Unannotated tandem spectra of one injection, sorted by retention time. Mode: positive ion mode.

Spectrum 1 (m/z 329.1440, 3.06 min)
103.0542: 15
120.0807: 100
121.0839: 10
122.0589: 4
123.0446: 6
134.0617: 3
135.0583: 6
136.0764: 7
137.0722: 4
143.0031: 3
146.0610: 5
147.0514: 6
149.0704: 8
150.0767: 7
151.0866: 7
159.0518: 4
161.0714: 10
163.0902: 5
165.0668: 9
175.0903: 4
176.0924: 4
181.0612: 9
187.0869: 13
188.0728: 5
189.0995: 5
195.0788: 4
205.0592: 4
205.0988: 8
207.0789: 14
207.1202: 4
211.0680: 5
212.0744: 4
233.0928: 14
235.1026: 4
251.1023: 4
279.0971: 5

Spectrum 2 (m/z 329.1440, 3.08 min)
84.0799: 5
86.0974: 9
103.0548: 6
115.0798: 6
120.0806: 100
121.0851: 9
129.0685: 6
129.1015: 11
132.0809: 6
135.0566: 7
151.0819: 7
161.0737: 10
163.0874: 8
173.0679: 6
173.1243: 5
176.0939: 11
177.1014: 6
180.0945: 5
207.0822: 8
208.0771: 5
223.0675: 5
233.0888: 10

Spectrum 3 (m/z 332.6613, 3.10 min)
70.0654: 12
72.0811: 6
74.0598: 16
84.0442: 22
84.0805: 24
86.0973: 35
101.0724: 7
102.0557: 10
103.0537: 6
110.0710: 48
119.0484: 7
120.0808: 51
129.0644: 14
129.1033: 100
130.1035: 11
135.0680: 5
136.0755: 40
156.0765: 93
170.1198: 5
174.0902: 8
187.1442: 5
192.1014: 15
197.1304: 16
207.1246: 6
217.1346: 5
222.1229: 5
233.1479: 7
235.1172: 28
236.1167: 6
237.1240: 18
238.1260: 5
240.1340: 9
253.1284: 31
254.1296: 7
283.1383: 5
294.1833: 10

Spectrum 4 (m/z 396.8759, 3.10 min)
84.0451: 3
84.0805: 11
86.0967: 8
101.0714: 7
103.0547: 6
110.0706: 16
120.0813: 100
121.0854: 7
129.1037: 8
130.0859: 4
136.0737: 3
138.0923: 4
147.1119: 10
173.0932: 4
182.0821: 3
182.1295: 3
187.1426: 16
188.1493: 3
195.0907: 8
197.1070: 3
198.0857: 3
201.1236: 18
217.1031: 3
225.1015: 3
235.1050: 6
244.1726: 3
246.1787: 7
261.1508: 3
282.1162: 4
310.9912: 4
335.1458: 3
335.6540: 3
353.1693: 4
363.6984: 4
369.1491: 4
374.2357: 3

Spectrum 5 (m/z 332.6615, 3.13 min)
69.0730: 6
70.0648: 5
72.0822: 9
74.0610: 16
84.0454: 29
84.0814: 21
86.0955: 16
87.0984: 6
101.0717: 14
110.0721: 36
113.0710: 7
120.0805: 31
128.1065: 10
129.0670: 9
129.1023: 61
130.1072: 7
136.0753: 71
137.0805: 6
147.1138: 8
149.1041: 7
156.0771: 100
157.0810: 6
173.1293: 8
174.0907: 6
187.1456: 8
192.1008: 27
197.1291: 24
217.1304: 10
227.0839: 6
233.1452: 6
235.1194: 26
237.1246: 44
238.1276: 14
240.1349: 15
253.1280: 36
294.1856: 8

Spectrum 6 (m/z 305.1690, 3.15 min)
60.0406: 4
84.0807: 44
86.0952: 27
101.1098: 11
103.0526: 5
120.0813: 19
128.1052: 8
129.1019: 100
130.1070: 4
136.0786: 5
156.1057: 4
164.0745: 4
173.1273: 58
184.1084: 12
209.0928: 21
226.1201: 23
227.1045: 8
244.1328: 6
277.1566: 8
294.1784: 9

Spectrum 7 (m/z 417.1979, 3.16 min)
86.0954: 12
103.0536: 4
110.0719: 26
120.0811: 100
121.0862: 7
169.0999: 5
173.1360: 4
195.0853: 15
201.1231: 9
207.0984: 5
217.0865: 6
225.0974: 10
228.1366: 5
229.1198: 5
235.1040: 10
263.1038: 6
276.1656: 4
282.1173: 11
286.0478: 4
286.1435: 5
338.1812: 4
371.1677: 23
386.2104: 4
405.1441: 4
406.1456: 5

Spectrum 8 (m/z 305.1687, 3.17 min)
60.0445: 9
84.0815: 39
85.0847: 6
86.0961: 28
88.0394: 6
98.0618: 6
120.0812: 7
121.0841: 5
126.0933: 8
128.0394: 5
128.1046: 5
129.1021: 90
130.0648: 19
130.1061: 7
131.0665: 6
132.0798: 25
142.0668: 6
144.0808: 25
145.0847: 8
156.1128: 5
159.0906: 100
160.0804: 5
160.0992: 10
166.0824: 5
170.0583: 19
171.0647: 7
173.1277: 33
181.0997: 6
184.1092: 18
198.1209: 7
199.1104: 6
209.0877: 8
226.1157: 9
244.1270: 8
287.1386: 7
303.1663: 6

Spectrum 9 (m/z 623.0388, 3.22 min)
289.9425: 4
329.9568: 4
331.9545: 9
351.9590: 7
373.9695: 4
393.9722: 12
413.9763: 9
415.9755: 12
455.9882: 14
457.9854: 5
475.9906: 17
477.9889: 38
540.0066: 89
541.0098: 9
558.0164: 29
559.0181: 5
623.0320: 100

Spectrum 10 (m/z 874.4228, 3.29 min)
86.0956: 5
213.0876: 8
284.1254: 8
286.1399: 3
304.1474: 2
342.1691: 2
343.1282: 3
383.1938: 4
401.2030: 100
402.2080: 25
403.2022: 5
411.1853: 4
428.2177: 2
438.1945: 4
439.1857: 2
446.2207: 2
456.2102: 10
457.2075: 4
474.2185: 10
475.2216: 2
502.2490: 9
503.2539: 2
553.2533: 5
589.2833: 2
721.3152: 2
739.3287: 4
757.3419: 8
838.3877: 6
856.4038: 3
874.4140: 33

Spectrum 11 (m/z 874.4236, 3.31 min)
213.0871: 6
284.1237: 7
285.1281: 4
286.1390: 6
343.1212: 5
383.1891: 5
385.1978: 2
401.2039: 100
402.2078: 21
403.2035: 4
411.1978: 2
428.2143: 2
438.1923: 3
446.2239: 4
456.2146: 8
457.2167: 3
474.2187: 6
475.2178: 2
502.2493: 9
553.2589: 3
554.2656: 2
589.2760: 3
721.3231: 2
739.3275: 3
757.3359: 7
758.3475: 3
839.4021: 3
874.4185: 26

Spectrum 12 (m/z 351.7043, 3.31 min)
70.0648: 4
72.0805: 7
84.0819: 5
115.0595: 5
118.0856: 6
129.1024: 23
130.0643: 10
130.1055: 4
132.0808: 32
136.0748: 6
141.1025: 5
142.0633: 5
152.0718: 11
159.0914: 50
160.0988: 6
166.0872: 6
169.0984: 7
170.0609: 100
171.0611: 6
186.1240: 19
196.1128: 5
198.0755: 5
214.1241: 4
215.1041: 7
223.1480: 12
224.1003: 11
227.0851: 7
232.1277: 11
285.1955: 9
293.1621: 6
294.1427: 4
349.2031: 4
350.1850: 5

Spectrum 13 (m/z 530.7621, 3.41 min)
70.0650: 13
72.0806: 15
84.0449: 22
86.0954: 8
101.0728: 10
110.0687: 13
118.0868: 27
120.0806: 100
121.0845: 11
129.1015: 12
183.1124: 21
184.0711: 6
187.1074: 24
187.1481: 8
188.1085: 10
191.1185: 7
200.1392: 28
203.1029: 8
211.1085: 7
215.1374: 9
225.0989: 7
228.1347: 44
229.1184: 22
230.1195: 7
235.1090: 19
246.1420: 7
263.1025: 28
282.1146: 6
300.1515: 6
300.1857: 7
341.2188: 10
353.1617: 7
394.1996: 14
416.6969: 16
522.2478: 6
530.7592: 9

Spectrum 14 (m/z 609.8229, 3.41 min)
110.0716: 11
138.0650: 5
141.1010: 8
156.0751: 12
169.0994: 5
178.1355: 7
206.1265: 5
223.1564: 50
224.1573: 11
235.1080: 5
251.1509: 100
252.1547: 10
314.9423: 4
423.2299: 17
424.2444: 5
484.7431: 7
537.9533: 4
588.2929: 4
606.3434: 4

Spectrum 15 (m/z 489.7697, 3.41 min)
70.0661: 6
84.0818: 9
86.0964: 90
90.0559: 8
120.0809: 100
121.0829: 9
129.1030: 38
183.1120: 12
200.1387: 15
201.1230: 49
211.1447: 7
212.1475: 5
217.0931: 6
228.1370: 9
229.1197: 47
230.0766: 24
237.1241: 27
238.1266: 7
242.1872: 14
245.0767: 6
288.1308: 7
315.1652: 9
343.1607: 53
344.1797: 5
356.2355: 8
377.1890: 5
406.2434: 6
409.2363: 5
413.2506: 7
413.7393: 6
422.7273: 6
428.2561: 9
431.2495: 12
431.7491: 8
434.2399: 6
456.2427: 12

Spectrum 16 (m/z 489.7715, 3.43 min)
84.0822: 6
86.0969: 58
88.0397: 7
120.0808: 100
121.0836: 11
129.1030: 37
157.1352: 7
183.1120: 16
184.1165: 6
200.1397: 10
201.1224: 37
202.1252: 8
216.1005: 6
221.1315: 9
229.1187: 41
230.0768: 20
231.0772: 8
237.1267: 25
238.1275: 6
242.1853: 12
244.0928: 5
245.0785: 14
245.1880: 13
249.1208: 6
343.1629: 20
344.1639: 6
406.2440: 8
407.2480: 5
413.2582: 6
416.2344: 5
428.2593: 8
431.7456: 7
434.2372: 8
454.2410: 6
487.1258: 5
489.7678: 6

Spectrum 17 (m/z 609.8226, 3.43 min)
110.0696: 12
138.0671: 7
156.0770: 23
223.1543: 44
224.1586: 10
251.1504: 100
252.1562: 8
255.1420: 8
268.1687: 7
397.4432: 5
423.2375: 6
424.2406: 4
456.7793: 4
475.2348: 4
485.2420: 7
609.8136: 29

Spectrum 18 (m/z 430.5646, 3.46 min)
70.0654: 8
74.0602: 10
84.0442: 10
102.0560: 23
110.0706: 27
120.0808: 84
121.0837: 9
129.1010: 6
130.0505: 6
141.1008: 12
156.0767: 100
166.0641: 12
169.0980: 38
181.1039: 10
192.0768: 5
209.1046: 77
210.1057: 10
212.1204: 16
249.1227: 7
251.1529: 7
255.1441: 22
268.1674: 11
270.1458: 12
294.1910: 6
298.1383: 18
299.1393: 8
322.1885: 80
323.1919: 9
326.1827: 10
327.1856: 9
376.2028: 8
377.2070: 7
411.2219: 8
417.2125: 5
423.2318: 42
424.2349: 7

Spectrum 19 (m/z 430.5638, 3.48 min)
70.0646: 17
74.0603: 22
84.0439: 18
86.0965: 13
102.0553: 16
110.0711: 64
120.0804: 93
121.0839: 13
130.0490: 8
136.0865: 16
141.1026: 18
156.0762: 100
166.0605: 13
169.0968: 44
181.1075: 21
186.0955: 7
192.0755: 21
209.1028: 100
210.1064: 10
212.1211: 22
221.1312: 11
237.1337: 12
249.1218: 8
255.1441: 21
268.1641: 14
270.1382: 9
282.1865: 10
298.1436: 9
322.1868: 65
323.1835: 12
326.1831: 21
376.1961: 24
377.1985: 9
419.2392: 8
423.2334: 46
424.2404: 12

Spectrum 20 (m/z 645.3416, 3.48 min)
156.0734: 14
209.1015: 73
251.1400: 13
255.1436: 12
322.1868: 100
323.1895: 21
423.2334: 46
424.2377: 23
443.2474: 14
487.7679: 12
606.3066: 13
622.0239: 15
642.3580: 12
645.3422: 54

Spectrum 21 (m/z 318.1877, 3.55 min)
74.0232: 3
84.0810: 3
86.0971: 6
117.0604: 3
120.0793: 3
129.1014: 4
130.0640: 13
130.0902: 3
132.0813: 23
133.0860: 4
142.0655: 5
144.0807: 33
145.0832: 4
159.0917: 100
160.0933: 7
170.0597: 18
171.0619: 5
188.0740: 3
273.1607: 2
301.1576: 11
302.1560: 3

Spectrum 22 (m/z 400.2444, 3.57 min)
70.0655: 30
72.0801: 13
86.0941: 7
117.9601: 7
120.0813: 100
121.0823: 10
143.1176: 64
144.1177: 9
157.0977: 19
167.0805: 8
171.1117: 31
172.1146: 12
173.1255: 20
175.1069: 6
185.0911: 16
197.0982: 7
212.1404: 6
229.1539: 13
245.1315: 6
254.1537: 6
255.1400: 20
256.1455: 7
270.1547: 5
272.1711: 16
285.1794: 6
298.1809: 8
300.1899: 6
318.9786: 7
392.7431: 23
393.2421: 12

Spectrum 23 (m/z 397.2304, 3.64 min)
84.0812: 15
86.0970: 33
90.0555: 5
120.0811: 12
121.0848: 4
128.1063: 13
129.1022: 56
130.0514: 3
130.1053: 7
152.1423: 4
173.1283: 100
174.1306: 13
184.1086: 5
201.1221: 4
203.1265: 3
209.0903: 7
226.1194: 24
229.1233: 4
231.1473: 8
233.1654: 10
244.1299: 23
245.1322: 4
248.1712: 3
258.1591: 4
261.1629: 4
270.1818: 5
275.1378: 5
294.1893: 4
304.1678: 6
356.1631: 8
357.2159: 3
363.2059: 7
373.1871: 19
389.2585: 4
391.1981: 16
392.2036: 8

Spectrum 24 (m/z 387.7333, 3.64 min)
74.0607: 15
84.0824: 13
86.0966: 33
101.0723: 8
121.0811: 5
129.1027: 53
130.0649: 4
130.1071: 6
141.1029: 21
145.0971: 100
146.1019: 6
157.1330: 5
159.0911: 35
160.0932: 6
168.1100: 6
169.0979: 9
170.0562: 8
173.0173: 5
173.0928: 31
186.1247: 32
193.0460: 5
224.1021: 5
227.0830: 6
229.1571: 9
246.1803: 18
253.1271: 8
258.1839: 6
272.1769: 11
273.1813: 5
297.2395: 4
300.1716: 8
303.2016: 25
327.1766: 6
355.1787: 8
372.1935: 4

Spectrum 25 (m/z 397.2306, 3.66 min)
72.0815: 6
84.0805: 17
86.0973: 46
87.0570: 10
90.0548: 5
120.0811: 19
128.1071: 9
129.1021: 59
173.1290: 100
174.1326: 9
197.1682: 6
201.1241: 28
202.1227: 9
203.1231: 5
208.1085: 5
209.0901: 9
211.0909: 5
214.1167: 5
223.0968: 5
226.1195: 26
229.1513: 10
231.1477: 9
233.1690: 15
244.1292: 33
261.1586: 9
295.1749: 10
304.1695: 11
312.1956: 5
313.1559: 5
316.1515: 5
363.1998: 6
373.1876: 13
374.1935: 9
375.1736: 5
391.1954: 24
392.2084: 6

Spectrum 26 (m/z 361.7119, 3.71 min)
84.0805: 26
86.0964: 36
87.0543: 5
101.1070: 3
120.0803: 36
126.0934: 3
127.0908: 4
128.1059: 9
129.1024: 85
130.1055: 8
133.1080: 3
157.0950: 3
173.1281: 100
174.1332: 10
184.1086: 10
201.1241: 5
208.1084: 3
209.0922: 21
212.0688: 3
226.1184: 36
227.1258: 5
229.1177: 3
244.1300: 34
248.1796: 7
258.1557: 9
275.1379: 5
276.1668: 3
279.1686: 9
286.1567: 3
287.1437: 3
294.1777: 4
304.1671: 11
305.1745: 4
329.1566: 3
332.1546: 4
355.1837: 3

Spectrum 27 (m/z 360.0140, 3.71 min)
60.0452: 3
70.0645: 3
84.0807: 21
86.0964: 50
87.0574: 3
120.0806: 33
126.0906: 3
127.0852: 2
128.1069: 9
129.1027: 100
130.0714: 3
130.1069: 5
132.1012: 7
173.1281: 98
174.1304: 3
184.1142: 5
198.1238: 3
208.1056: 3
209.0930: 24
226.1169: 31
227.1207: 4
229.1248: 3
231.0642: 3
231.1460: 3
244.1280: 30
248.1837: 3
258.1596: 4
259.1413: 5
276.1696: 4
279.1705: 12
286.1521: 2
304.1695: 6
316.1469: 3
346.1877: 2
355.1768: 3
358.1769: 3

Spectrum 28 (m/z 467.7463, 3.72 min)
70.0646: 4
84.0434: 4
86.0958: 21
103.0558: 8
120.0811: 100
121.0853: 6
124.0823: 3
129.1044: 9
136.0736: 9
171.1144: 4
181.0971: 7
182.0906: 4
199.1079: 6
207.1089: 3
230.1491: 3
233.1662: 34
248.1627: 8
264.1390: 5
298.1357: 4
306.1320: 4
328.1574: 4
330.1735: 4
348.1864: 5
359.1920: 4
424.2325: 4
428.2557: 9
446.2639: 27
447.2644: 10

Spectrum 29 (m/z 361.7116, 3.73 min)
60.0450: 2
84.0814: 28
86.0968: 41
87.0554: 5
87.1007: 3
88.0410: 2
111.0876: 2
120.0806: 39
121.0851: 3
128.1074: 13
129.1025: 92
130.1061: 7
132.1020: 4
139.0860: 4
155.1202: 3
173.1287: 100
174.1307: 9
184.1086: 8
198.1220: 2
201.1292: 2
209.0913: 16
210.0942: 2
226.1206: 34
227.1170: 4
229.1324: 7
231.1505: 4
244.1295: 23
245.1339: 4
258.1652: 2
275.1423: 3
279.1719: 9
280.1755: 4
286.1604: 2
294.1774: 3
304.1662: 11
305.1613: 3

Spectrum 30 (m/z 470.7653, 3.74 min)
70.0663: 9
86.0968: 27
103.0543: 6
120.0807: 100
121.0830: 12
129.0640: 4
136.0772: 9
148.1129: 4
165.0595: 4
171.1135: 5
183.1140: 4
199.1057: 6
201.1277: 5
207.1145: 11
215.1415: 9
230.1536: 4
231.1367: 4
233.1644: 60
234.1679: 6
240.1832: 4
243.1359: 7
248.1635: 10
249.1627: 7
261.1617: 15
282.1413: 10
318.1682: 4
330.1803: 6
331.1914: 4
342.1896: 4
349.2033: 5
359.1984: 5
428.2487: 4
429.2537: 4
446.2628: 42
447.2621: 23
462.2667: 4

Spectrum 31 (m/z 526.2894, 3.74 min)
70.0650: 7
86.0970: 11
101.0735: 6
110.0719: 47
120.0817: 46
129.1015: 23
142.1238: 14
143.1173: 7
156.0763: 51
169.0963: 9
176.1071: 8
187.1437: 100
212.1214: 7
215.1389: 38
222.1363: 6
223.1542: 13
227.1145: 8
245.0747: 6
251.1517: 7
255.1453: 30
260.1973: 12
273.1344: 11
280.1426: 40
299.1427: 6
326.1762: 6
393.2251: 34
394.2262: 10
423.2343: 77
424.2352: 20
425.2379: 11
439.2476: 8
466.2732: 7
494.2718: 19
506.2743: 9
517.2211: 6
524.2899: 19

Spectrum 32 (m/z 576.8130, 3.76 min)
70.0657: 9
86.0967: 5
118.0865: 6
120.0822: 9
141.1015: 8
159.0658: 5
166.0867: 9
169.0983: 30
187.1369: 5
209.1012: 17
215.1396: 23
286.1757: 100
287.1816: 10
288.1749: 5
316.1860: 8
322.1890: 27
387.2202: 5
406.2391: 6
411.2221: 7
425.2126: 11
434.2192: 17
490.2759: 6
492.2574: 5
502.7758: 12
503.2798: 8
503.7796: 9
546.2554: 7
548.2601: 5

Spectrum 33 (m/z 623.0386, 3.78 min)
289.9428: 4
331.9545: 7
351.9595: 7
353.9555: 4
393.9699: 14
413.9758: 11
415.9746: 12
455.9869: 12
475.9919: 16
477.9891: 32
478.9898: 4
540.0063: 87
541.0102: 10
558.0187: 27
623.0324: 100

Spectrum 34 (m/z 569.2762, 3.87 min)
72.0822: 10
74.0602: 7
84.0447: 9
101.0703: 20
110.0712: 23
118.0864: 36
120.0820: 16
136.0764: 16
183.1152: 6
192.1025: 5
207.1154: 11
217.1356: 5
229.1184: 13
230.1249: 5
235.1177: 11
237.1229: 100
238.1307: 17
246.1460: 7
265.1183: 39
266.1230: 11
311.1449: 5
311.1712: 5
339.1665: 58
340.1679: 9
341.2219: 6
382.1851: 5
397.6823: 5
424.2563: 5
441.1975: 9
452.2488: 8
516.2368: 10
533.7576: 7
534.2618: 5
540.7432: 5
541.2389: 6
563.9395: 5

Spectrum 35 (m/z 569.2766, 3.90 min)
70.0661: 5
72.0804: 19
74.0594: 6
84.0437: 13
101.0710: 8
110.0732: 8
118.0876: 8
120.0814: 33
136.0754: 23
159.0774: 4
183.1118: 10
192.1027: 4
207.1118: 9
215.1389: 9
217.1344: 6
225.0990: 4
228.1321: 7
229.1183: 17
230.1195: 4
235.1174: 12
237.1247: 100
238.1270: 13
243.1338: 5
265.1173: 46
282.1236: 4
283.1408: 5
315.1694: 4
339.1647: 29
340.1687: 5
441.1968: 4
441.7025: 4
452.2537: 5
509.2514: 5
525.2385: 6
548.2776: 5
567.7510: 5

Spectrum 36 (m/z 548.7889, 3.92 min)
70.0665: 12
86.0979: 6
90.9781: 5
120.0800: 8
125.0721: 5
130.0677: 9
136.0750: 64
159.0921: 4
187.1076: 6
205.1213: 4
212.1032: 5
219.1115: 10
228.1326: 5
229.1566: 8
235.1445: 61
236.1454: 13
242.1497: 4
249.1165: 4
256.1487: 20
263.1367: 26
282.9047: 4
284.1396: 6
325.1832: 5
335.1822: 7
335.6721: 5
344.1831: 6
417.7184: 100
418.2148: 46
418.7234: 18
451.2625: 4
474.2709: 5
485.2527: 4
499.2479: 5
500.2554: 7

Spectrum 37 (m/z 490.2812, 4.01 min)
60.0466: 4
72.0811: 21
84.0813: 12
86.0975: 22
118.0869: 15
120.0799: 9
128.1054: 5
129.1017: 10
157.1035: 5
159.0757: 9
159.1147: 29
173.1284: 100
174.1313: 18
187.1084: 11
201.1244: 27
205.1190: 79
206.1217: 8
229.1175: 7
229.1574: 6
233.1651: 10
240.1337: 5
244.1299: 17
261.1584: 7
298.1417: 5
316.1504: 6
332.1941: 8
338.6990: 6
361.2617: 8
373.1924: 5
382.7323: 5
391.2045: 18
435.2468: 6
444.2498: 6
460.2909: 8
487.2448: 5
488.2765: 5

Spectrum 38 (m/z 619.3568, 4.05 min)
125.9931: 3
269.9376: 2
289.9436: 4
290.9310: 2
329.9642: 3
331.9506: 7
351.9610: 5
352.9442: 3
353.9556: 2
354.9384: 3
371.9670: 3
373.9682: 3
393.9697: 15
395.9733: 4
413.9751: 10
414.9721: 2
415.9687: 11
455.9846: 11
457.9841: 4
475.9951: 17
477.9883: 36
478.9910: 4
540.0061: 100
541.0123: 9
558.0159: 22
559.0286: 2

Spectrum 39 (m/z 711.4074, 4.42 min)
72.0814: 5
86.0965: 20
199.1436: 12
199.1795: 26
213.1601: 7
227.1757: 100
228.1777: 19
235.1451: 7
281.2229: 5
312.2294: 6
326.2461: 94
327.2445: 26
362.2099: 13
363.2085: 7
376.2255: 9
397.3142: 16
417.7164: 14
418.2202: 14
418.7208: 6
425.3146: 55
426.3181: 12
475.2869: 14
489.3088: 39
490.3059: 7
499.2465: 7
499.7454: 6
500.7495: 6
551.2941: 8
560.3787: 13
561.3917: 9
588.3708: 38
589.3717: 12
598.3176: 14
598.8206: 5
599.3218: 8
711.4013: 31

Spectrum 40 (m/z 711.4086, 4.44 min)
72.0802: 9
86.0973: 8
199.1446: 9
199.1799: 42
213.1577: 6
227.1764: 75
228.1783: 10
281.2230: 10
326.2448: 100
327.2461: 19
345.2089: 8
362.2104: 5
376.2228: 10
397.3190: 22
398.3235: 6
417.7159: 14
418.2172: 14
425.3078: 45
426.3135: 13
427.3188: 5
444.2869: 6
475.2922: 5
476.2939: 10
489.3101: 20
490.3251: 6
499.2430: 24
499.7552: 11
543.3524: 5
551.2913: 5
560.3797: 14
588.3749: 33
589.3785: 16
598.3026: 9
599.3174: 7
644.0163: 5
711.3982: 28

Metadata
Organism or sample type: Homo sapiens
Acquired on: maXis
Preparation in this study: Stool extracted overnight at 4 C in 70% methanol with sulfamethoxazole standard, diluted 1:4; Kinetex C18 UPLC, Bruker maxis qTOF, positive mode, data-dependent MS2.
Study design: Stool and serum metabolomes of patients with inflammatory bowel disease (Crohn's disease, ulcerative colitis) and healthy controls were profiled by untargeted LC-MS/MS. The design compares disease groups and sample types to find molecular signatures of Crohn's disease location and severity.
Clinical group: Crohn's disease
Material: feces
Title: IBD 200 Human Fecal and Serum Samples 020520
